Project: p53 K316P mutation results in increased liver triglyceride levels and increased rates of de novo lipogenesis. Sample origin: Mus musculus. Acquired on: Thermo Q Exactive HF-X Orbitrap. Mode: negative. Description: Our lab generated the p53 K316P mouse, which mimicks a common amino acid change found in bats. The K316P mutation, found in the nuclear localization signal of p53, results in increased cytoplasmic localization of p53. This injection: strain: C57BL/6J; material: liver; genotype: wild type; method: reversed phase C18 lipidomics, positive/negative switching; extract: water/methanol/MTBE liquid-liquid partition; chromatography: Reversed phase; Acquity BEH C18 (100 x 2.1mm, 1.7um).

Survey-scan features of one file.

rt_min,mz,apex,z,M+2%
1.53,218.7266,1.0e5,-,-
1.53,581.0529,8.8e4,-,-
1.53,260.0210,8.0e4,-,-
1.53,423.0075,7.9e4,-,-
1.53,459.0270,7.8e4,-,-
1.53,292.9840,7.7e4,-,-
1.53,374.9888,6.2e4,-,-
1.55,331.2496,1.1e5,-,-
1.55,308.2237,9.3e4,-,-
1.55,350.9888,8.5e4,-,-
1.55,248.9960,8.3e4,-,-
1.57,313.2390,2.3e5,-,-
1.57,1665.9582,1.2e5,-,-
1.57,389.0057,7.9e4,-,-
1.59,485.2794,1.2e5,-,-
1.59,454.0371,9.5e4,-,-
1.59,428.9978,7.5e4,-,-
1.61,284.0204,8.9e4,-,-
1.63,500.3603,1.1e5,-,-
1.63,455.0141,9.7e4,-,-
1.65,862.6112,4.4e5,-,-
1.65,397.2272,2.6e5,-,-
1.65,360.2762,1.8e5,-,-
1.65,415.0019,1.1e5,-,-
1.65,861.6212,1.1e5,-,-
1.65,439.0017,8.5e4,-,-
1.65,437.0047,7.0e4,-,-
1.67,309.1746,5.4e5,-,-
1.67,482.3496,1.5e5,-,-
1.67,307.0000,1.4e5,-,-
1.67,298.1567,1.1e5,-,-
1.67,394.9946,6.6e4,-,-
1.70,431.1847,2.3e5,-,-
1.70,456.3339,1.4e5,-,-
1.70,368.9983,7.8e4,-,-
1.72,863.5492,3.3e5,-,-
1.72,537.0182,9.0e4,-,-
1.72,387.0258,8.7e4,-,-
1.72,323.0136,8.1e4,-,-
1.72,278.9874,6.8e4,-,-
1.74,863.5287,4.3e5,-,-
1.74,1201.8405,1.2e5,-,-
1.74,892.0460,1.0e5,-,-
1.74,302.0310,9.3e4,-,-
1.76,300.9917,1.1e5,-,-
1.76,559.0378,1.0e5,-,-
1.76,304.9839,1.0e5,-,-
1.76,1185.8341,1.0e5,-,-
1.76,529.3870,9.1e4,-,-
1.78,353.2009,3.8e5,1,-
1.78,431.0134,7.5e4,-,-
1.78,375.0069,7.1e4,-,-
1.78,350.9886,6.8e4,-,-
1.80,408.9923,1.0e5,-,-
1.80,495.0076,9.5e4,-,-
1.80,457.0107,8.9e4,-,-
1.82,379.0009,1.5e5,-,-
1.82,266.9868,1.4e5,-,-
1.82,314.9873,1.2e5,-,-
1.82,523.0014,1.1e5,-,-
1.82,862.5263,1.1e5,-,-
1.82,316.9839,1.1e5,-,-
1.82,469.0296,8.7e4,-,-
1.82,331.0008,7.0e4,-,-
1.84,297.1533,6.3e5,-,-
1.84,236.9959,1.2e5,-,-
1.84,636.4965,1.0e5,-,-
1.84,1265.9806,9.6e4,-,-
1.84,392.9979,9.5e4,-,-
1.84,334.9943,8.9e4,-,-
1.84,282.9816,6.3e4,-,-
1.86,267.1440,1.6e5,-,-
1.86,525.0187,8.9e4,-,-
1.88,470.3494,3.5e5,1,-
1.88,863.5967,1.7e5,-,-
1.88,358.9949,1.3e5,-,-
1.88,430.9955,1.1e5,-,-
1.88,519.0267,7.6e4,-,-
1.91,461.0043,9.8e4,-,-
1.91,433.0110,9.2e4,-,-
1.91,318.9822,8.1e4,-,-
1.91,361.0102,7.6e4,-,-
1.91,355.0197,6.1e4,-,-
1.93,206.9725,1.3e5,-,-
1.93,683.0439,1.0e5,-,-
1.93,248.9960,9.4e4,-,-
1.93,651.0268,8.4e4,-,-
1.95,291.2002,1.2e5,-,-
1.95,464.9983,9.0e4,-,-
1.95,370.9944,8.3e4,-,-
1.97,484.3651,5.5e5,1,-
1.97,597.3385,2.0e5,-,-
1.97,441.2534,1.9e5,-,-
1.97,459.0989,1.5e5,-,-
1.97,216.9892,1.1e5,-,-
1.97,295.2280,1.1e5,-,-
1.97,1201.8367,9.9e4,-,-
1.97,308.9977,9.9e4,-,-
1.97,386.9887,8.2e4,-,-
1.99,321.2109,2.5e5,-,-
1.99,315.2545,2.3e5,-,-
1.99,360.9911,1.2e5,-,-
1.99,347.0126,1.1e5,-,-
1.99,204.9891,1.1e5,-,-
1.99,264.9908,9.7e4,-,-
1.99,367.0190,9.1e4,-,-
1.99,499.0022,9.1e4,-,-
1.99,340.9850,8.7e4,-,-
1.99,324.9907,8.0e4,-,-
1.99,356.9983,7.7e4,-,-
1.99,405.0158,7.2e4,-,-
1.99,443.0133,6.8e4,-,-
1.99,351.0073,6.0e4,-,-
2.01,279.1638,2.1e5,-,-
2.01,373.0106,1.2e5,-,-
2.01,493.3652,1.1e5,-,-
2.01,487.0208,1.0e5,-,-
2.01,451.0391,9.9e4,-,-
2.01,310.9934,8.4e4,-,-
2.01,282.9816,6.9e4,-,-
2.03,864.5361,1.7e5,-,-
2.03,244.9846,9.7e4,-,-
2.03,380.9974,9.4e4,-,-
2.03,337.0108,7.9e4,-,-
2.03,447.0076,7.1e4,-,-
2.05,326.1881,3.0e5,-,-
2.05,457.1018,1.6e5,-,-
2.05,396.9910,1.3e5,-,-
2.05,525.0185,1.2e5,-,-
2.05,341.0041,1.1e5,-,-
2.05,425.2588,1.0e5,-,-
2.05,298.9933,9.8e4,-,-
2.05,374.9888,9.5e4,-,-
2.05,365.0041,8.1e4,-,-
2.07,337.2059,2.3e5,-,-
2.07,235.9262,1.4e5,-,-
2.07,408.9914,1.1e5,-,-
2.07,469.0105,9.6e4,-,-
2.07,481.0111,9.2e4,-,-
2.07,568.2694,6.9e4,-,-
2.07,281.0026,6.8e4,-,-
2.10,381.2321,1.9e5,-,-
2.10,562.3162,1.5e5,-,-
2.10,485.0047,1.2e5,-,-
2.10,453.0172,1.0e5,-,-
2.10,401.0037,9.9e4,-,-
2.10,316.9846,9.5e4,-,-
2.10,322.9937,9.1e4,-,-
2.10,246.9999,9.0e4,-,-
2.10,445.0108,8.3e4,-,-
2.12,863.5509,3.5e5,-,-
2.12,555.2737,2.3e5,-,-
2.12,614.3391,1.5e5,-,-
2.12,421.2271,1.4e5,-,-
2.12,304.9837,1.1e5,-,-
2.12,477.0171,9.5e4,-,-
2.12,430.9951,8.6e4,-,-
2.12,327.1804,8.2e4,-,-
2.12,338.9882,7.6e4,-,-
2.14,619.2901,1.1e6,1,-
2.14,498.3810,1.5e5,-,-
2.14,257.0042,1.0e5,-,-
2.14,398.9880,1.0e5,-,-
2.14,405.2612,9.7e4,-,-
2.14,431.0132,9.3e4,-,-
2.14,411.0069,8.8e4,-,-
2.14,305.0031,8.8e4,-,-
2.14,320.9974,8.5e4,-,-
2.16,294.1831,2.3e5,-,-
2.16,336.9909,1.2e5,-,-
2.16,310.1779,9.7e4,-,-
2.18,596.3351,3.6e5,-,-
2.18,432.2218,2.0e5,-,-
2.18,361.0095,1.2e5,-,-
2.18,1228.8314,1.1e5,-,-
2.18,394.9954,6.1e4,-,-
2.20,457.0108,8.3e4,-,-
2.20,421.0106,8.0e4,-,-
2.20,315.0070,7.0e4,-,-
2.22,653.3032,1.3e5,-,-
2.22,864.5499,1.2e5,-,-
2.22,595.2903,1.2e5,-,-
2.22,555.0079,1.2e5,-,-
2.22,423.0074,9.5e4,-,-
2.22,245.0039,7.9e4,-,-
2.24,863.6124,1.7e5,-,-
2.24,361.2026,1.6e5,-,-
2.24,1185.8338,1.4e5,-,-
2.24,467.0142,9.3e4,-,-
2.24,499.0205,6.9e4,-,-
2.26,204.9890,8.6e4,-,-
2.26,581.0511,7.2e4,-,-
2.26,382.9950,7.1e4,-,-
2.29,863.5970,1.6e5,-,-
2.29,312.2552,1.1e5,-,-
2.31,218.7398,2.5e5,-,-
2.31,248.9958,9.3e4,-,-
2.31,1201.8397,9.1e4,-,-
2.31,375.0070,9.1e4,-,-
2.31,415.0010,8.2e4,-,-
2.33,552.3108,1.2e6,1,-
2.33,507.2735,1.9e5,-,-
2.35,327.2335,1.9e5,-,-
2.35,473.0044,1.4e5,-,-
2.35,1799.1187,9.7e4,-,-
2.38,454.0365,1.0e5,-,-
2.40,302.2071,2.2e5,-,-
2.40,680.0369,1.5e5,-,-
2.40,405.0163,1.2e5,-,-
2.40,356.9976,1.0e5,-,-
2.40,260.0209,9.0e4,-,-
2.40,323.0133,7.8e4,-,-
2.40,291.0075,7.0e4,-,-
2.42,452.0375,1.2e5,-,-
2.42,669.0527,1.1e5,-,-
2.44,656.3203,1.1e5,-,-
2.44,281.0028,8.0e4,-,-
2.47,303.2333,5.1e5,1,-
2.47,894.0447,1.1e5,-,-
2.47,363.0064,1.0e5,-,-
2.49,478.2944,3.0e5,-,-
2.49,297.2438,2.4e5,-,-
2.49,683.0452,1.3e5,-,-
2.49,512.9985,8.8e4,-,-
2.49,387.0075,7.5e4,-,-
2.51,292.9838,1.1e5,-,-
2.51,322.9939,9.6e4,-,-
2.51,367.0194,9.0e4,-,-
2.51,542.0893,7.9e4,-,-
2.51,432.9921,7.8e4,-,-
2.51,278.9871,7.3e4,-,-
2.53,538.3159,3.4e5,-,-
2.53,511.3764,1.1e5,-,-
2.53,350.9884,1.0e5,-,-
2.53,445.0107,9.8e4,-,-
2.53,282.9816,8.6e4,-,-
2.56,218.7399,2.4e5,-,-
2.56,632.3197,2.3e5,-,-
2.56,204.9891,1.2e5,-,-
2.56,648.0467,1.1e5,-,-
2.56,485.2797,9.2e4,-,-
2.56,331.0007,8.8e4,-,-
2.58,279.2333,7.4e5,1,-
2.58,415.0012,1.1e5,-,-
2.58,452.9983,8.1e4,-,-
2.58,308.9978,7.6e4,-,-
2.60,862.5891,3.8e5,-,-
2.60,843.0655,1.4e5,-,-
2.60,630.0434,1.3e5,-,-
2.60,862.5246,1.3e5,-,-
2.60,604.2351,1.2e5,-,-
2.60,264.9907,1.1e5,-,-
2.60,307.0001,9.6e4,-,-
2.62,235.9261,1.3e5,-,-
2.62,374.9890,9.2e4,-,-
2.64,450.2632,2.2e5,-,-
2.64,1185.8352,1.0e5,-,-
2.64,463.0008,7.4e4,-,-
2.64,340.9840,7.3e4,-,-
2.67,295.2279,1.4e5,-,-
2.67,1216.8329,1.4e5,-,-
2.67,653.3030,1.3e5,-,-
2.69,894.0453,1.1e5,-,-
2.71,218.7328,7.9e4,-,-
2.71,373.0111,7.0e4,-,-
2.73,476.2788,5.4e5,1,-
2.75,648.0460,1.1e5,-,-
2.75,435.0071,8.9e4,-,-
2.77,452.0371,1.3e5,-,-
2.77,314.9872,1.1e5,-,-
2.77,354.9816,8.3e4,-,-
2.79,380.9969,9.6e4,-,-
2.81,590.3476,5.1e5,-,-
2.81,452.9988,7.8e4,-,-
2.84,864.5286,1.6e5,-,-
2.84,630.0441,1.0e5,-,-
2.84,571.2898,9.3e4,-,-
2.84,298.9934,8.9e4,-,-
2.84,461.0047,7.7e4,-,-
2.86,530.3263,3.2e5,1,-
2.86,340.2037,1.3e5,-,-
2.86,316.9838,9.5e4,-,-
2.88,591.3508,1.6e5,-,-
2.88,408.9921,1.0e5,-,-
2.90,1228.8306,1.0e5,-,-
2.90,519.0272,1.0e5,-,-
2.94,1799.1185,2.0e5,-,-
2.94,416.9983,6.9e4,-,-
2.96,218.7418,1.8e5,-,-
2.96,542.0897,9.5e4,-,-
2.96,257.0289,9.2e4,-,-
2.96,356.9980,7.9e4,-,-
2.96,229.0729,5.3e4,-,-
2.98,580.3402,1.8e5,-,-
2.98,415.0014,7.6e4,-,-
3.00,862.6071,4.5e5,-,-
3.00,863.5562,2.0e5,-,-
3.02,1265.9810,1.3e5,-,-
3.04,371.0149,9.6e4,-,-
3.04,367.0195,8.4e4,-,-
3.04,379.0011,7.3e4,-,-
3.04,358.9946,6.7e4,-,-
3.06,863.6069,1.9e5,-,-
3.06,1665.9563,1.7e5,-,-
3.06,327.0060,1.0e5,-,-
3.06,862.5594,8.0e4,-,-
3.08,250.9945,8.6e4,-,-
3.08,382.9950,7.6e4,-,-
3.10,1198.8189,1.1e5,-,-
3.12,331.0001,1.0e5,-,-
3.12,411.0068,8.8e4,-,-
3.12,302.9877,5.9e4,-,-
3.14,843.0646,1.4e5,-,-
3.14,492.9920,1.0e5,-,-
3.14,452.0374,9.9e4,-,-
3.14,405.0160,9.3e4,-,-
3.14,236.9956,7.8e4,-,-
3.14,228.9464,6.9e4,-,-
3.16,473.2833,1.4e5,-,-
3.16,451.0014,9.9e4,-,-
3.18,1201.8390,1.5e5,-,-
3.18,310.1779,1.3e5,-,-
3.18,505.0111,1.2e5,-,-
3.18,368.9977,1.1e5,-,-
3.18,206.9724,9.9e4,-,-
3.18,332.9979,9.4e4,-,-
3.21,862.6271,3.6e5,-,-
3.21,347.0128,1.2e5,-,-
3.21,370.9943,8.7e4,-,-
3.21,338.9880,8.3e4,-,-
3.23,258.0207,2.1e5,-,-
3.23,861.6024,1.3e5,-,-
3.23,308.9976,1.2e5,-,-
3.23,316.9844,1.1e5,-,-
3.23,485.0040,1.0e5,-,-
3.25,259.0173,7.7e5,-,-
3.25,306.9997,1.0e5,-,-
3.25,351.0065,9.8e4,-,-
3.25,339.0071,8.7e4,-,-
3.25,267.1441,8.6e4,-,-
3.27,1135.7559,2.0e5,-,-
3.27,625.2330,1.4e5,-,-
3.27,1765.9483,1.3e5,-,-
3.27,467.0137,1.3e5,-,-
3.27,380.9970,1.2e5,-,-
3.30,863.5286,4.6e5,-,-
3.30,218.7406,2.7e5,-,-
3.30,685.2546,1.8e5,-,-
3.30,340.9838,1.2e5,-,-
3.30,358.9946,1.2e5,-,-
3.30,418.9948,1.0e5,-,-
3.30,284.0203,9.0e4,-,-
3.32,530.3032,1.8e5,-,-
3.32,473.0044,1.5e5,-,-
3.34,455.0138,1.1e5,-,-
3.36,507.3293,5.1e5,-,-
3.36,281.2488,3.1e5,-,-
3.36,864.5286,1.7e5,-,-
3.36,373.0102,1.3e5,-,-
3.36,247.0000,9.3e4,-,-
3.36,372.9909,7.8e4,-,-
3.38,863.5506,3.4e5,1,-
3.38,543.3401,2.1e5,-,-
3.38,540.5606,1.1e5,-,-
3.38,257.0045,1.1e5,-,-
3.41,580.2355,4.3e5,-,-
3.41,218.7357,3.5e5,-,-
3.41,640.2564,2.6e5,-,-
3.41,1171.6396,2.2e5,-,-
3.41,686.2604,1.9e5,-,-
3.41,776.2325,1.5e5,-,-
3.41,540.0905,1.4e5,-,-
3.41,433.0109,1.2e5,-,-
3.41,300.9912,1.2e5,-,-
3.41,382.9949,1.2e5,-,-
3.41,483.0082,1.0e5,-,-
3.41,325.0093,1.0e5,-,-
3.41,498.0422,9.3e4,-,-
3.43,1035.6656,8.9e5,1,19
3.43,608.3198,4.8e5,1,-
3.43,564.3455,3.1e5,-,-
3.43,683.3036,2.6e5,-,-
3.43,557.3219,2.5e5,-,-
3.43,1531.9961,1.6e5,-,-
3.43,676.3070,1.3e5,-,-
3.43,204.9891,1.3e5,-,-
3.43,487.0204,1.1e5,-,-
3.43,331.0219,1.1e5,-,-
3.43,401.0043,1.0e5,-,-
3.43,451.0201,8.1e4,-,-
3.43,324.9909,7.6e4,-,-
3.45,862.6084,4.5e5,-,-
3.45,1103.6517,2.8e5,1,-
3.45,708.2441,2.1e5,-,-
3.45,521.1840,1.5e5,-,-
3.45,379.0008,1.4e5,-,-
3.45,292.9840,1.2e5,-,-
3.45,435.0074,1.1e5,-,-
3.45,669.0514,9.9e4,-,-
3.45,343.0001,9.8e4,-,-
